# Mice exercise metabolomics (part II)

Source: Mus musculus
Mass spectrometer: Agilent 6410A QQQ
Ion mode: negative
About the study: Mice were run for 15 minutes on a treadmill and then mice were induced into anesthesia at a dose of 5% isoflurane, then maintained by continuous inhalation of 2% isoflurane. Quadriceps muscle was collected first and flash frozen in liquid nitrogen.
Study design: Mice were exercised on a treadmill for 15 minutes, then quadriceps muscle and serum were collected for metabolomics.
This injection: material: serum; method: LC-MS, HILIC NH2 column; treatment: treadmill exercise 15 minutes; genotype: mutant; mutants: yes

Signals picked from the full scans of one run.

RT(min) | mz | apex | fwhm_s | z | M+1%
9.52 | 249.039 | 1.1e4 | 35 | - | -
9.52 | 568.269 | 5.6e3 | 11 | 1 | 30
9.58 | 208.935 | 3.7e3 | 32 | - | -
9.60 | 261.058 | 7.1e3 | 28 | - | -
9.67 | 154.063 | 4.4e4 | 20 | 1 | 9
9.67 | 247.117 | 6.4e3 | 13 | - | -
9.70 | 309.082 | 3.9e3 | 8 | 1 | 17
9.72 | 270.976 | 7.3e3 | 16 | 1 | 15
9.73 | 131.047 | 1.1e4 | 18 | 1 | 8
9.73 | 298.990 | 8.1e3 | 12 | - | -
9.73 | 288.987 | 5.2e3 | 16 | - | -
9.83 | 221.013 | 3.8e4 | 23 | 1 | 15
9.85 | 115.022 | 2.2e4 | 25 | - | -
9.85 | 148.991 | 4.4e3 | 22 | - | -
9.90 | 187.043 | 4.9e5 | 25 | 1 | 7
9.90 | 186.046 | 1.1e5 | 24 | - | -
9.90 | 114.025 | 5.6e3 | 27 | - | -
9.92 | 214.049 | 4.0e3 | 21 | - | -
9.93 | 294.036 | 4.0e3 | 13 | - | -
9.98 | 293.034 | 2.7e4 | 14 | - | -
9.98 | 89.026 | 4.9e3 | 20 | - | -
10.00 | 201.039 | 1.7e4 | 15 | - | -
10.02 | 1010.027 | 2.2e4 | 16 | 1 | 23
10.03 | 313.048 | 5.4e3 | 23 | - | -
10.05 | 351.129 | 9.1e3 | 15 | 1 | 16
10.08 | 517.193 | 1.4e4 | 15 | 1 | 28
10.08 | 779.298 | 5.8e3 | 14 | 1 | 38
10.10 | 479.237 | 1.3e5 | 14 | 1 | 24
10.10 | 195.126 | 1.4e4 | 19 | 1 | 15
10.10 | 386.112 | 3.8e3 | 24 | - | -
10.12 | 239.116 | 8.3e5 | 19 | 1 | 12
10.12 | 168.079 | 2.3e4 | 20 | 1 | 9
10.13 | 501.220 | 1.2e5 | 16 | 1 | 25
10.13 | 166.099 | 1.3e4 | 17 | - | -
10.13 | 1025.427 | 5.9e3 | 13 | 1 | 55
10.15 | 763.323 | 2.3e4 | 15 | 1 | 41
10.15 | 321.118 | 4.7e3 | 20 | 1 | 17
10.18 | 261.097 | 5.5e3 | 18 | 1 | 15
10.20 | 559.178 | 1.1e4 | 22 | 1 | 29
10.22 | 297.074 | 4.6e4 | 32 | - | -
10.23 | 232.071 | 3.7e3 | 21 | - | -
10.25 | 299.071 | 1.6e4 | 33 | - | -
10.25 | 561.176 | 4.5e3 | 23 | 1 | 28
10.27 | 298.077 | 5.7e3 | 34 | - | -
10.33 | 355.033 | 7.8e3 | 27 | 1 | 14
10.35 | 218.105 | 7.2e4 | 10 | 1 | 11
10.35 | 207.072 | 5.6e3 | 7 | 1 | 19
10.37 | 254.082 | 5.9e3 | 11 | 1 | 14
10.50 | 128.037 | 1.2e4 | 10 | - | -
10.53 | 248.973 | 5.1e3 | 127 | - | -
10.60 | 207.070 | 6.1e3 | 122 | - | -
10.65 | 247.043 | 7.6e3 | 27 | - | -
10.77 | 146.047 | 5.0e3 | 11 | 1 | 10
10.92 | 59.015 | 5.2e3 | 89 | - | -
10.97 | 141.018 | 1.7e4 | 96 | - | -
11.05 | 341.017 | 1.1e4 | 23 | - | -
11.07 | 533.144 | 6.4e3 | 14 | 1 | 30
11.08 | 473.188 | 6.8e4 | 11 | 1 | 22
11.08 | 283.058 | 5.5e4 | 19 | 1 | 12
11.08 | 305.040 | 6.7e3 | 18 | 1 | 13
11.10 | 225.100 | 5.4e5 | 16 | 1 | 11
11.10 | 451.206 | 1.6e4 | 14 | 1 | 23
11.10 | 154.062 | 1.6e4 | 17 | 1 | 10
11.10 | 181.110 | 1.4e4 | 18 | - | -
11.10 | 721.276 | 1.2e4 | 10 | 1 | 34
11.10 | 779.235 | 6.1e3 | 10 | 1 | 42
11.12 | 247.080 | 2.0e4 | 11 | - | -
11.12 | 531.146 | 1.7e4 | 13 | 1 | 28
11.12 | 307.102 | 1.0e4 | 15 | 1 | 15
11.12 | 343.014 | 7.7e3 | 22 | 1 | 13
11.12 | 589.105 | 6.2e3 | 15 | 1 | 25
11.55 | 135.031 | 7.8e3 | 19 | - | -
11.76 | 203.105 | 4.4e3 | 9 | 1 | 12
11.83 | 245.044 | 4.2e3 | 12 | - | -
11.90 | 179.057 | 4.3e3 | 13 | - | -
11.90 | 697.490 | 4.0e3 | 10 | 1 | 46
11.93 | 172.959 | 3.9e3 | 67 | - | -
11.96 | 249.038 | 5.0e3 | 57 | - | -
12.05 | 286.060 | 3.9e3 | 17 | - | -
12.18 | 151.027 | 3.7e4 | 13 | 1 | 8
12.21 | 669.458 | 1.3e4 | 10 | 1 | 45
12.33 | 247.041 | 1.3e4 | 16 | - | -
12.35 | 249.039 | 5.4e3 | 25 | - | -
12.35 | 655.443 | 5.2e3 | 11 | 1 | 43
12.35 | 286.913 | 3.9e3 | 48 | - | -
12.38 | 197.809 | 4.6e3 | 73 | - | -
12.38 | 145.099 | 3.7e3 | 19 | - | -
12.40 | 980.016 | 6.2e4 | 139 | - | -
12.40 | 208.935 | 6.6e3 | 55 | - | -
12.40 | 290.088 | 6.2e3 | 8 | - | -
12.46 | 175.051 | 7.8e3 | 6 | 1 | 15
12.48 | 141.024 | 4.2e3 | 6 | - | -
12.48 | 197.815 | 3.8e3 | 6 | - | -
12.50 | 232.932 | 6.0e3 | 6 | - | -
12.51 | 207.077 | 4.6e3 | 6 | 1 | 20
12.56 | 247.043 | 1.4e4 | 120 | - | -
12.56 | 225.100 | 3.9e3 | 34 | 1 | 16
12.65 | 141.018 | 3.8e3 | 34 | - | -
12.73 | 175.045 | 7.0e3 | 40 | - | -
12.75 | 255.234 | 4.9e3 | 32 | - | -
12.91 | 210.932 | 4.1e3 | 48 | - | -
12.93 | 195.812 | 3.7e3 | 61 | - | -
12.98 | 208.936 | 9.4e3 | 47 | - | -
12.98 | 966.000 | 7.1e3 | 293 | - | -
13.03 | 172.959 | 4.7e3 | 133 | - | -
13.08 | 232.926 | 8.0e3 | 47 | - | -
13.08 | 286.913 | 5.3e3 | 48 | - | -
13.13 | 197.809 | 4.4e3 | 36 | - | -
13.21 | 132.032 | 5.7e4 | 9 | 1 | 5
13.28 | 167.022 | 1.7e4 | 9 | - | -
13.28 | 255.235 | 4.7e3 | 96 | - | -
13.38 | 146.047 | 1.8e5 | 8 | 1 | 6
13.38 | 128.036 | 1.9e4 | 8 | 1 | 7
13.38 | 168.028 | 6.6e3 | 9 | 1 | 5
13.38 | 204.006 | 6.1e3 | 10 | - | -
13.38 | 315.083 | 4.2e3 | 6 | - | -
13.38 | 331.057 | 4.2e3 | 7 | - | -
13.40 | 184.003 | 4.5e3 | 9 | - | -
13.56 | 540.055 | 1.4e4 | 9 | 1 | 20
13.56 | 662.103 | 5.6e3 | 10 | 1 | 31
13.58 | 207.071 | 4.9e3 | 206 | 1 | 17
13.66 | 197.810 | 4.1e3 | 172 | - | -
14.33 | 236.864 | 3.7e3 | 9 | - | -
14.48 | 980.017 | 5.0e4 | 294 | - | -
14.48 | 955.972 | 1.9e4 | 294 | - | -
14.48 | 957.970 | 6.6e3 | 293 | 1 | 23
14.48 | 978.979 | 6.3e3 | 4 | - | -
14.48 | 805.986 | 5.4e3 | 55 | 1 | 19
14.48 | 996.011 | 5.2e3 | 29 | - | -
14.58 | 154.918 | 4.0e3 | 41 | - | -
14.63 | 236.862 | 5.4e3 | 35 | - | -
14.70 | 59.016 | 3.9e3 | 106 | - | -
14.75 | 140.014 | 3.9e3 | 11 | - | -
14.81 | 236.864 | 5.6e3 | 37 | - | -
14.91 | 154.919 | 4.5e3 | 10 | - | -
15.01 | 248.973 | 3.7e3 | 7 | - | -
15.05 | 154.917 | 4.3e3 | 52 | - | -
15.10 | 255.235 | 4.3e3 | 54 | - | -
15.23 | 417.966 | 8.3e3 | 15 | 1 | 14
15.23 | 381.991 | 3.7e3 | 13 | 1 | 15
15.25 | 306.078 | 2.1e5 | 12 | 1 | 13
15.25 | 344.034 | 4.2e4 | 14 | 1 | 13
15.25 | 272.090 | 8.2e3 | 14 | 1 | 18
15.25 | 328.060 | 6.5e3 | 15 | - | -
15.25 | 651.117 | 3.9e3 | 9 | 1 | 42
15.38 | 248.975 | 5.4e3 | 205 | - | -
15.48 | 431.229 | 1.6e4 | 8 | 1 | 25
15.50 | 417.213 | 9.2e3 | 9 | 1 | 26
15.53 | 403.199 | 4.4e3 | 10 | 1 | 29
15.63 | 249.037 | 4.5e3 | 35 | 1 | 17
15.75 | 247.043 | 1.0e4 | 33 | - | -
15.81 | 232.927 | 4.1e3 | 28 | - | -
15.90 | 188.059 | 5.0e3 | 7 | - | -
15.95 | 174.043 | 2.2e4 | 5 | - | -
15.95 | 172.960 | 5.8e3 | 72 | - | -
15.96 | 255.236 | 4.0e3 | 25 | - | -
16.00 | 145.055 | 4.6e3 | 9 | - | -
16.05 | 613.145 | 5.6e3 | 7 | 1 | 25
16.08 | 255.243 | 4.2e3 | 20 | 1 | 25
16.11 | 115.014 | 1.7e4 | 9 | 1 | 7
16.11 | 71.023 | 3.8e3 | 8 | - | -
16.13 | 133.025 | 8.2e4 | 8 | 1 | 5
16.13 | 137.039 | 5.7e4 | 8 | - | -
16.13 | 119.029 | 1.4e4 | 9 | - | -
16.13 | 175.054 | 7.1e3 | 12 | - | -
16.13 | 135.039 | 4.2e3 | 9 | - | -
16.15 | 586.103 | 1.5e4 | 8 | 1 | 24
16.25 | 138.988 | 4.0e3 | 8 | - | -
16.26 | 229.019 | 3.6e4 | 9 | 1 | 7
16.26 | 606.079 | 8.7e3 | 9 | 1 | 27
16.26 | 357.098 | 6.6e3 | 6 | 1 | 16
16.26 | 96.977 | 6.0e3 | 8 | - | -
16.26 | 302.952 | 4.3e3 | 7 | 1 | 9
16.31 | 265.049 | 1.9e4 | 9 | - | -
16.38 | 171.071 | 1.0e4 | 7 | - | -
16.38 | 565.052 | 5.6e3 | 8 | 1 | 22
16.38 | 232.932 | 5.4e3 | 11 | - | -
16.40 | 306.078 | 4.8e3 | 47 | 1 | 15
16.43 | 175.045 | 7.5e3 | 65 | - | -
16.43 | 134.918 | 6.3e3 | 8 | - | -
16.43 | 172.960 | 6.1e3 | 41 | - | -
16.46 | 322.050 | 1.6e4 | 10 | - | -
16.46 | 207.076 | 4.5e3 | 19 | - | -
16.46 | 248.981 | 3.8e3 | 16 | - | -
16.48 | 322.047 | 1.7e4 | 9 | - | -
16.48 | 208.937 | 5.4e3 | 27 | - | -
16.48 | 286.915 | 3.8e3 | 22 | - | -
16.51 | 248.976 | 3.8e3 | 35 | - | -
16.55 | 232.928 | 6.0e3 | 26 | - | -
16.58 | 247.045 | 1.0e4 | 31 | - | -
16.61 | 323.031 | 5.0e4 | 7 | 1 | 10
16.61 | 360.986 | 4.4e3 | 10 | 1 | 17
16.61 | 249.039 | 4.3e3 | 30 | - | -
16.61 | 396.963 | 4.3e3 | 7 | - | -
16.66 | 361.076 | 4.1e4 | 7 | - | -
16.66 | 419.989 | 5.1e3 | 7 | - | -
16.68 | 346.058 | 6.2e4 | 7 | 1 | 12
16.68 | 360.075 | 5.7e3 | 7 | - | -
16.68 | 384.013 | 5.1e3 | 8 | 1 | 13
16.68 | 435.008 | 3.9e3 | 7 | - | -
